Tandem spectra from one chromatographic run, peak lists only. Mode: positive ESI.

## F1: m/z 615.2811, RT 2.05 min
Mid-size peaks, 5–30 %: 615.2815,369.1664,240.1125,248.0932,129.0640,351.1537,150.0241,209.0667,222.1001
Big peaks, > 30 %: 247.0902

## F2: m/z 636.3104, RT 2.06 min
Mid-size peaks, 5–30 %: 490.2365,355.1610,420.1985,209.0779,392.2021,462.2411
Big peaks, > 30 %: 636.3110,419.1960,110.0298,391.1998

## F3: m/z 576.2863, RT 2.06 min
Mid-size peaks, 5–30 %: 227.0796,201.0969,244.1115,197.1014,199.0818,342.1898
Big peaks, > 30 %: 215.1144,243.1126,229.0952,217.0578

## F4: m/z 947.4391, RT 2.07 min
Mid-size peaks, 5–30 %: 732.3252,615.2796,387.1782,714.3165,604.3030,695.3009
Big peaks, > 30 %: 947.4393,731.3228,603.2975,713.3121

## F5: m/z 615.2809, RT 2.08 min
Mid-size peaks, 5–30 %: 615.2815,369.1659,240.1126,129.0641,248.0930,351.1539,150.0244,209.0666,222.0998
Big peaks, > 30 %: 247.0902

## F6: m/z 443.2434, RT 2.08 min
Small peaks, ≤ 5 %: 227.0800
Mid-size peaks, 5–30 %: 244.1080,185.1365,147.0420,86.0493,70.0140,232.0781,173.0983,130.0124
Big peaks, > 30 %: 231.0751

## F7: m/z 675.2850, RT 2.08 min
Small peaks, ≤ 5 %: 314.1198,227.0432
Mid-size peaks, 5–30 %: 245.0553,235.0704,185.0635,333.1353,157.0646,436.2238,217.0577
Big peaks, > 30 %: 332.1317

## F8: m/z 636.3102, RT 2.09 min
Mid-size peaks, 5–30 %: 490.2366,355.1601,420.1982,209.0780,392.2025,462.2403
Big peaks, > 30 %: 636.3112,419.1957,110.0298,391.1992

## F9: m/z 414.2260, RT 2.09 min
Mid-size peaks, 5–30 %: 159.0592,143.0826,130.0130,70.0140,303.0814,86.0493,227.0800,245.1111
Big peaks, > 30 %: 244.1083,147.0421

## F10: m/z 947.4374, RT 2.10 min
Mid-size peaks, 5–30 %: 713.3136,732.3278,615.2802,604.2990,387.1786,369.1655,695.3041
Big peaks, > 30 %: 947.4387,731.3247,603.2971

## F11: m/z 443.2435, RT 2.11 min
Small peaks, ≤ 5 %: 245.1007
Mid-size peaks, 5–30 %: 147.0420,70.0136,86.0495,185.1363,173.0981,232.0778,130.0123
Big peaks, > 30 %: 231.0749,244.1080

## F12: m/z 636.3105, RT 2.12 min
Mid-size peaks, 5–30 %: 490.2362,355.1612,420.1985,209.0781,392.2016,462.2406
Big peaks, > 30 %: 636.3109,419.1960,391.1989,110.0297

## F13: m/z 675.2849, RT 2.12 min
Mid-size peaks, 5–30 %: 245.0553,185.0631,235.0696,436.2227,244.1078,333.1350,266.1053,217.0588,157.0649
Big peaks, > 30 %: 332.1319

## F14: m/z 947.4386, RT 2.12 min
Mid-size peaks, 5–30 %: 713.3114,615.2808,732.3289,369.1658,695.3022,543.2382,604.3009
Big peaks, > 30 %: 947.4385,731.3238,603.2966

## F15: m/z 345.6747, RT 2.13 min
Mid-size peaks, 5–30 %: 130.0488
Big peaks, > 30 %: 129.0646,173.0988,86.0494,262.1198,199.1173,84.0330,110.0303,134.0084,147.0788

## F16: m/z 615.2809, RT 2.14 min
Mid-size peaks, 5–30 %: 615.2810,369.1658,240.1127,248.0931,129.0646,351.1544,150.0244,209.0668,222.0997
Big peaks, > 30 %: 247.0902

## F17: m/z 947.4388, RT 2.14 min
Mid-size peaks, 5–30 %: 713.3118,732.3284,369.1663,247.0901,387.1779,604.3026
Big peaks, > 30 %: 947.4399,731.3242,615.2815,603.2962

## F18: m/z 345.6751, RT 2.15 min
Big peaks, > 30 %: 129.0648,173.0980,86.0497,199.1171,262.1198,84.0331,134.0077,110.0297,147.0784,197.1380

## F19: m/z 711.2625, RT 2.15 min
Mid-size peaks, 5–30 %: 321.1402,227.0790,613.2808,595.2711,414.1989,478.1867,167.0508
Big peaks, > 30 %: 413.1950,344.1697,296.1080

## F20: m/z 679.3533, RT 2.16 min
Big peaks, > 30 %: 244.1077,436.2230,679.3542,110.0295,266.1064,463.2242,355.1607,322.1007,408.2273,323.1320

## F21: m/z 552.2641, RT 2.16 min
Mid-size peaks, 5–30 %: 130.0124,276.1020,86.0495,244.1075
Big peaks, > 30 %: 136.0393,249.1386,258.0885,241.0605,147.0420,277.1370

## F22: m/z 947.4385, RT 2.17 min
Mid-size peaks, 5–30 %: 713.3137,732.3275,247.0899,616.2825,369.1649,387.1770
Big peaks, > 30 %: 947.4390,731.3240,615.2813,603.2974

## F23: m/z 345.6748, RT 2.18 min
Mid-size peaks, 5–30 %: 112.0706,201.0960
Big peaks, > 30 %: 129.0643,86.0494,84.0331,173.0983,110.0302,199.1182,134.0083,262.1198

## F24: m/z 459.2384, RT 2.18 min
Mid-size peaks, 5–30 %: 86.0493,70.0137,218.0969,102.0117,130.0121,147.0419,245.0930,197.1018
Big peaks, > 30 %: 217.0941,215.1146

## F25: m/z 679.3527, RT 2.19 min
Mid-size peaks, 5–30 %: 266.1059
Big peaks, > 30 %: 244.1083,322.1005,435.1931,110.0298,436.2230,679.3508,417.1805,304.0880,463.2239

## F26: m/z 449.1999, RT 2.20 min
Mid-size peaks, 5–30 %: 157.0641,141.0303,316.1176
Big peaks, > 30 %: 185.0635,175.0778,130.0488,116.0304,104.0101,203.0761,247.0908

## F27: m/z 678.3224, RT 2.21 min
Mid-size peaks, 5–30 %: 389.1835
Big peaks, > 30 %: 244.1080,322.0999,678.3222,435.1917,304.0883,417.1801,407.1948,235.0618,332.1322

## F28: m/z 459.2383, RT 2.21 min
Small peaks, ≤ 5 %: 147.0425,130.0125,217.0577
Mid-size peaks, 5–30 %: 86.0496,70.0137,218.0970,197.1021,102.0125
Big peaks, > 30 %: 217.0942,215.1146

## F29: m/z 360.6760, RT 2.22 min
Mid-size peaks, 5–30 %: 84.0333,176.0885,70.0137,289.1427,156.0442,226.0957
Big peaks, > 30 %: 110.0300,129.0643,116.0304,86.0494

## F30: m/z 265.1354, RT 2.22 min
Mid-size peaks, 5–30 %: 129.0653,244.1449,84.0332,70.0136,147.0785,166.0565,136.0402
Big peaks, > 30 %: 120.0414,72.0305,86.0500

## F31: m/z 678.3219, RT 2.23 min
Mid-size peaks, 5–30 %: 389.1845,147.0419
Big peaks, > 30 %: 244.1080,322.1006,435.1920,678.3224,304.0886,417.1806,407.1953,235.0609

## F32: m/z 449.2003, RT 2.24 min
Mid-size peaks, 5–30 %: 157.0648,141.0302,316.1177
Big peaks, > 30 %: 185.0637,175.0779,116.0301,130.0488,104.0101,203.0767,247.0903

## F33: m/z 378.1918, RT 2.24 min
Small peaks, ≤ 5 %: 110.0296,221.0801,72.0307,119.0098,190.0943,70.0139
Mid-size peaks, 5–30 %: 116.0303,235.1225,137.0428
Big peaks, > 30 %: 136.0395

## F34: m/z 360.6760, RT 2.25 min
Mid-size peaks, 5–30 %: 86.0497,176.0891,70.0137,226.0958,84.0335,289.1425,156.0435
Big peaks, > 30 %: 110.0298,129.0646,116.0302

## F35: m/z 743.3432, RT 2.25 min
Mid-size peaks, 5–30 %: 498.2339,479.2198,469.2368,240.1118,368.1827,209.0668
Big peaks, > 30 %: 497.2314,743.3438,129.0645,247.0897

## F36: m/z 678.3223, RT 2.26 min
Mid-size peaks, 5–30 %: 389.1832,147.0419
Big peaks, > 30 %: 244.1078,322.1003,435.1913,678.3227,304.0882,417.1800,407.1950,235.0605

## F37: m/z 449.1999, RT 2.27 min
Mid-size peaks, 5–30 %: 157.0646,141.0305,316.1176
Big peaks, > 30 %: 185.0635,175.0779,116.0303,104.0099,130.0486,203.0765,247.0901

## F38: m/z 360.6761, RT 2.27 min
Mid-size peaks, 5–30 %: 176.0887,156.0435,226.0954,84.0335,289.1421,166.0296,251.1292
Big peaks, > 30 %: 110.0297,129.0647,116.0304

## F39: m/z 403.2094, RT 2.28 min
Mid-size peaks, 5–30 %: 72.0298,233.0911,143.0829,110.0293,134.0077,130.0679
Big peaks, > 30 %: 129.0644,86.0495,157.0644,171.0824

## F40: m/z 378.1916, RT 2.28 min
Small peaks, ≤ 5 %: 72.0301,110.0291,119.0100,236.1257,70.0137,190.0952
Mid-size peaks, 5–30 %: 116.0302,235.1220,137.0426
Big peaks, > 30 %: 136.0392

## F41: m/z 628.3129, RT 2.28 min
Mid-size peaks, 5–30 %: 147.0784,104.0099,245.1469,315.1878,226.1316,129.0648,344.1691
Big peaks, > 30 %: 244.1444,628.3128,314.1025

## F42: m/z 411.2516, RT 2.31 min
Small peaks, ≤ 5 %: 72.0301,129.0645,199.1179,84.0336,86.0492
Mid-size peaks, 5–30 %: 116.0303,214.1019,171.1189,70.0140
Big peaks, > 30 %: 213.0986

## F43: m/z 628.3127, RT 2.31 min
Mid-size peaks, 5–30 %: 104.0101,147.0783,245.1480,226.1317,315.1882,129.0647,344.1682
Big peaks, > 30 %: 244.1441,628.3129,314.1024

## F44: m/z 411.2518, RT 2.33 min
Small peaks, ≤ 5 %: 72.0302,199.1176,129.0643,172.1221,117.0342
Mid-size peaks, 5–30 %: 116.0305,171.1189,214.1019,70.0138
Big peaks, > 30 %: 213.0986

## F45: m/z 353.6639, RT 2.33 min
Mid-size peaks, 5–30 %: 245.0557,201.0968,86.0494
Big peaks, > 30 %: 127.0485,147.0785,175.0603,260.1778,130.0487,104.0101,129.0645

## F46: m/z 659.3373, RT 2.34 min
Big peaks, > 30 %: 659.3376,243.0873,373.1253,390.1525,384.2146,276.1014,258.0888,171.0826,355.1128,259.0735

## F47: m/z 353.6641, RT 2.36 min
Mid-size peaks, 5–30 %: 245.0563,223.1319
Big peaks, > 30 %: 127.0485,147.0782,260.1779,175.0601,130.0491,129.0643,110.0297,104.0101

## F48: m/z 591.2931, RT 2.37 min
Mid-size peaks, 5–30 %: 424.7100,110.0298,251.1297,235.0703,185.0636,333.1353
Big peaks, > 30 %: 332.1319,591.2941,223.1316,215.1147

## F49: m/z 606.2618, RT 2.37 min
Mid-size peaks, 5–30 %: 475.1625,215.1137,376.1611,129.0646
Big peaks, > 30 %: 203.0768,245.0556,346.1125,231.0749,217.0576,243.1126

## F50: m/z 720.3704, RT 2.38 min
Mid-size peaks, 5–30 %: 253.1095,606.3069,215.1139,468.2392,235.0958,623.3171,110.0296
Big peaks, > 30 %: 720.3713,605.3046,577.3086

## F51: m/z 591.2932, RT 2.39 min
Mid-size peaks, 5–30 %: 424.7104,251.1299,110.0298,235.0704,185.0635,215.1147,333.1353
Big peaks, > 30 %: 332.1320,591.2946,223.1319

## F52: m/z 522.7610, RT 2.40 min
Mid-size peaks, 5–30 %: 148.0265,185.0640,472.2354,242.1290,373.1614,240.1127,131.0807
Big peaks, > 30 %: 332.1322,235.0706,86.0495

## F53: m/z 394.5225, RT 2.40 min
Mid-size peaks, 5–30 %: 376.1815,70.0140
Big peaks, > 30 %: 110.0300,223.1322,148.0265,251.1300,130.0126,361.1877,83.9971,129.0646

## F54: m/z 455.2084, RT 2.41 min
Small peaks, ≤ 5 %: 245.0934,241.0606
Mid-size peaks, 5–30 %: 70.0139,216.1178,167.0506,195.0496,169.1034,83.9970,213.0626
Big peaks, > 30 %: 215.1147

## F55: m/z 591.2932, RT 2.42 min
Mid-size peaks, 5–30 %: 251.1297,424.7099,110.0298,235.0703,185.0638,215.1142,333.1355
Big peaks, > 30 %: 332.1319,591.2939,223.1316

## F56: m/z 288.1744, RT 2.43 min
Small peaks, ≤ 5 %: 171.0825,157.0649
Mid-size peaks, 5–30 %: 129.0645,118.0464,175.0779,72.0302,143.0828,69.0184,87.0530
Big peaks, > 30 %: 86.0494

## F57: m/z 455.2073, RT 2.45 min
Small peaks, ≤ 5 %: 241.0600,102.0117
Mid-size peaks, 5–30 %: 70.0140,216.1178,167.0506,169.1031,195.0495,83.9969,213.0617
Big peaks, > 30 %: 215.1147

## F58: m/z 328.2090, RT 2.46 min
Mid-size peaks, 5–30 %: 72.0301,70.0138,183.1204,229.1323,186.1394,213.1350,87.0533
Big peaks, > 30 %: 116.0303,86.0495,185.1365

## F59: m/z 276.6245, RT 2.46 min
Mid-size peaks, 5–30 %: 227.0904,167.0504,185.0637,169.1031,139.0504,213.0627,82.0168,83.9970,128.0328
Big peaks, > 30 %: 110.0292

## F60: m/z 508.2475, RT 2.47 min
Mid-size peaks, 5–30 %: 391.1998,419.1949,86.0495,209.0774,156.0441,437.2071,228.0935
Big peaks, > 30 %: 110.0297,227.0907,508.2476

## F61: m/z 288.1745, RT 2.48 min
Small peaks, ≤ 5 %: 171.0822
Mid-size peaks, 5–30 %: 118.0466,175.0784,72.0300,143.0833,87.0541,69.0188,142.0876
Big peaks, > 30 %: 86.0494,129.0648

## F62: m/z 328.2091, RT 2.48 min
Mid-size peaks, 5–30 %: 72.0302,70.0137,183.1211,229.1320,186.1399,213.1353,87.0530
Big peaks, > 30 %: 116.0305,86.0496,185.1366

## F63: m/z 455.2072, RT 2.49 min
Mid-size peaks, 5–30 %: 70.0140,169.1028,216.1175,83.9971,167.0504,195.0490,183.1196,213.0625,102.0117
Big peaks, > 30 %: 215.1146

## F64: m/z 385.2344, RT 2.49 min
Mid-size peaks, 5–30 %: 189.0953,169.1026,86.0494,197.1019
Big peaks, > 30 %: 183.1206,286.1593,173.0621,211.1195,70.0140,116.0304

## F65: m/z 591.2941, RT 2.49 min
Mid-size peaks, 5–30 %: 251.1297,424.7091,110.0299,235.0702,185.0636
Big peaks, > 30 %: 332.1319,591.2943,215.1144,243.1124,223.1322

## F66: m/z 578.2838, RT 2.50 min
Mid-size peaks, 5–30 %: 229.1317,428.2074,226.0950,469.1988,70.0138,218.0982,331.1475,354.1652,337.1379
Big peaks, > 30 %: 217.0944

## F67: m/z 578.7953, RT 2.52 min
Mid-size peaks, 5–30 %: 578.7964,229.1318,218.0979,376.1803,70.0139,350.1263,469.1989,456.7389,428.2071
Big peaks, > 30 %: 217.0944

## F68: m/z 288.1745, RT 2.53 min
Mid-size peaks, 5–30 %: 129.0648,72.0301,197.1015,70.0141,83.9969,102.0119,118.0472,129.0285
Big peaks, > 30 %: 86.0497,215.1144

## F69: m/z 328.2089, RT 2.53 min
Mid-size peaks, 5–30 %: 70.0139,72.0298,183.1205,110.0295,229.1319,84.0329,129.0644
Big peaks, > 30 %: 116.0303,86.0496,185.1365

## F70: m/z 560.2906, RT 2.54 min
Mid-size peaks, 5–30 %: 218.0974,169.1032,70.0140,197.1018,86.0497,314.1928,232.0779
Big peaks, > 30 %: 217.0942,231.0753,203.0767

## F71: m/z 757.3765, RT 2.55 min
Mid-size peaks, 5–30 %: 670.3432,573.2874,227.0800,638.3167,282.1274
Big peaks, > 30 %: 757.3775,157.0646,411.1794,185.0637,524.2690

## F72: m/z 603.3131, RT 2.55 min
Mid-size peaks, 5–30 %: 603.3148,197.1019,147.0420,169.1030,245.1111,407.1853,136.0397,504.2413,233.1060
Big peaks, > 30 %: 244.1082

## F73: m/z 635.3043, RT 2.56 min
Mid-size peaks, 5–30 %: 209.0674,203.0739,275.0847,326.1570,344.1693
Big peaks, > 30 %: 215.1144,136.0395,292.1132,181.0682,421.1641

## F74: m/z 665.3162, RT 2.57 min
Mid-size peaks, 5–30 %: 136.0395,435.2176,301.1432,204.0801,201.0974,366.1555,463.2141
Big peaks, > 30 %: 203.0769,229.0957,300.1400

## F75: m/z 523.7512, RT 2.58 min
Mid-size peaks, 5–30 %: 227.0907,229.0958,314.1565,70.0141,244.1078
Big peaks, > 30 %: 217.0943,245.0923,110.0297,129.0649,201.0974

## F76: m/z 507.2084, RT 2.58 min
Mid-size peaks, 5–30 %: 376.1070,245.0558,170.0328
Big peaks, > 30 %: 233.0733,188.0461,104.0102,261.0710,247.1079,201.0971,132.0649

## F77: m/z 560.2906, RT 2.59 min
Mid-size peaks, 5–30 %: 86.0495,169.1029,197.1019,157.1013,129.0646,218.0969,70.0141
Big peaks, > 30 %: 217.0941,231.0754,203.0767

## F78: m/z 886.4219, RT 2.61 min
Mid-size peaks, 5–30 %: 653.3159,324.1413,437.2331,522.2168,672.3459,244.1081,654.3189
Big peaks, > 30 %: 670.3427,671.3440,886.4229

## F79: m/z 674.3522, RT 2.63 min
Small peaks, ≤ 5 %: 227.0792
Mid-size peaks, 5–30 %: 504.2416,233.1059,245.1111,147.0418,261.1039,268.1469,505.2445,407.1837
Big peaks, > 30 %: 244.1080

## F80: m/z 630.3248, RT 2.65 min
Mid-size peaks, 5–30 %: 630.3251,147.0421,245.1102,391.1881,387.1938,240.1124,369.1810,227.0796,129.0647
Big peaks, > 30 %: 244.1079

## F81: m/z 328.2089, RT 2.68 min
Small peaks, ≤ 5 %: 183.1200,86.0491,197.1012,98.0159
Mid-size peaks, 5–30 %: 230.1355,169.1031,215.1143,72.0300
Big peaks, > 30 %: 229.1317,70.0137

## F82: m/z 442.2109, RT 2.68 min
Big peaks, > 30 %: 203.0767,110.0297,245.0557,217.0577,116.0305,102.0118,253.1094,140.0355,235.0971,86.0495

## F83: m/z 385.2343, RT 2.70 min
Small peaks, ≤ 5 %: 143.0826
Mid-size peaks, 5–30 %: 272.1422,70.0139,86.0493,216.1178,169.1026,110.0296
Big peaks, > 30 %: 215.1145,127.0486,155.0486

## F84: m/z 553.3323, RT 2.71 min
Mid-size peaks, 5–30 %: 211.1192,136.0393,147.0419,120.0414,183.1206,283.1266,553.3328,70.0137
Big peaks, > 30 %: 244.1081,245.0925

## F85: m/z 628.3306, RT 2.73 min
Mid-size peaks, 5–30 %: 416.2140,186.0956,155.0485,243.1128,187.0431,256.1093,285.1101,318.1518
Big peaks, > 30 %: 415.2109,284.1068

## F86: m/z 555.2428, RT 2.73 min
Mid-size peaks, 5–30 %: 136.0392,120.0414,211.1192,283.1269,246.0956,70.0140,147.0419,183.1204
Big peaks, > 30 %: 245.0922,244.1081

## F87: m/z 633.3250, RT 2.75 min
Mid-size peaks, 5–30 %: 261.1404,389.2092,209.0671,415.2112,148.0265
Big peaks, > 30 %: 245.0924,233.1426,101.0275,355.1496,120.0415

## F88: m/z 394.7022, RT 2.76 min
Big peaks, > 30 %: 371.2295,286.1339,241.1081,132.0651,86.0496,102.0117,243.1131,83.9967,197.1016,269.1057

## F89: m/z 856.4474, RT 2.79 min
Mid-size peaks, 5–30 %: 856.4478,496.2726,369.2027,610.3196,398.2023,709.3908
Big peaks, > 30 %: 643.3313,397.1993,284.1069,644.3344

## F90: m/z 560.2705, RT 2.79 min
Mid-size peaks, 5–30 %: 141.0671,120.0415,157.1012,217.0969,246.0955,86.0496,70.0138,560.2686
Big peaks, > 30 %: 245.0925,169.0664

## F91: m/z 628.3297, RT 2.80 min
Mid-size peaks, 5–30 %: 155.0485,416.2143,243.1126,136.0389,186.0954,187.0438,256.1093
Big peaks, > 30 %: 415.2108,284.1070,245.0922

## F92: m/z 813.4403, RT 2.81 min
Mid-size peaks, 5–30 %: 211.1194,529.3027,813.4407,244.1081,598.3275
Big peaks, > 30 %: 528.3002,312.1769,597.3241,217.0943,318.1517

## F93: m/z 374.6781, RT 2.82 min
Mid-size peaks, 5–30 %: 147.0783,233.0732,245.1472,129.0646,70.0140,226.1321
Big peaks, > 30 %: 244.1446,167.0505,185.0637,217.1092

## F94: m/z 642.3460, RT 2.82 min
Mid-size peaks, 5–30 %: 125.0323,229.0963
Big peaks, > 30 %: 472.2355,226.0955,256.1245,284.1210,399.1575,355.1500,473.2258,159.0596

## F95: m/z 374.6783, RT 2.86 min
Mid-size peaks, 5–30 %: 217.1092,147.0783,233.0732,215.1147,243.1123,86.0496,70.0138
Big peaks, > 30 %: 244.1444,167.0505,185.0636

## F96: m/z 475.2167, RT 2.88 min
Small peaks, ≤ 5 %: 153.0325,104.0101,159.0262,172.0493
Mid-size peaks, 5–30 %: 219.0557,230.1355,70.0140,183.1205
Big peaks, > 30 %: 229.1320,171.0461

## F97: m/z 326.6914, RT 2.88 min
Mid-size peaks, 5–30 %: 227.0795,130.0125,86.0500,213.1355,197.1019
Big peaks, > 30 %: 244.1082,169.1030,147.0418,185.1363,70.0139

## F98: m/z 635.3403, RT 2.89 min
Mid-size peaks, 5–30 %: 315.1595,215.1145,243.1130,86.0497,296.1447,197.1017,70.0136,419.2212
Big peaks, > 30 %: 314.1566,217.0940

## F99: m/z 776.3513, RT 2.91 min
Mid-size peaks, 5–30 %: 383.1831,136.0394,412.1830,574.2509,366.1554,225.1000,773.4111
Big peaks, > 30 %: 203.0769,411.1800,340.1376

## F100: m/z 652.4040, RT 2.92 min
Mid-size peaks, 5–30 %: 314.1563,310.1982,169.1029,197.1016,213.1351,229.1320,440.2436
Big peaks, > 30 %: 244.1081,427.2483,245.0934

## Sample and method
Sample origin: Paenibacillus peoriae
Acquired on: impact HD
Study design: Four DSMZ bacterial strains were cultured in four DSMZ media at two temperatures and extracted with methanol or water by C18 SPE. The exometabolome was profiled by LC-MS/MS to validate the predicted ngercheumicin nonribosomal peptide cluster of Photobacterium galatheae.
Run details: medium: DSMZ medium 535; strain: DSM 8320; setting: growth temperature 30 C; extract: water
Dataset: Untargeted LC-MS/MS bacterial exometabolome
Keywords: Natural products
Repository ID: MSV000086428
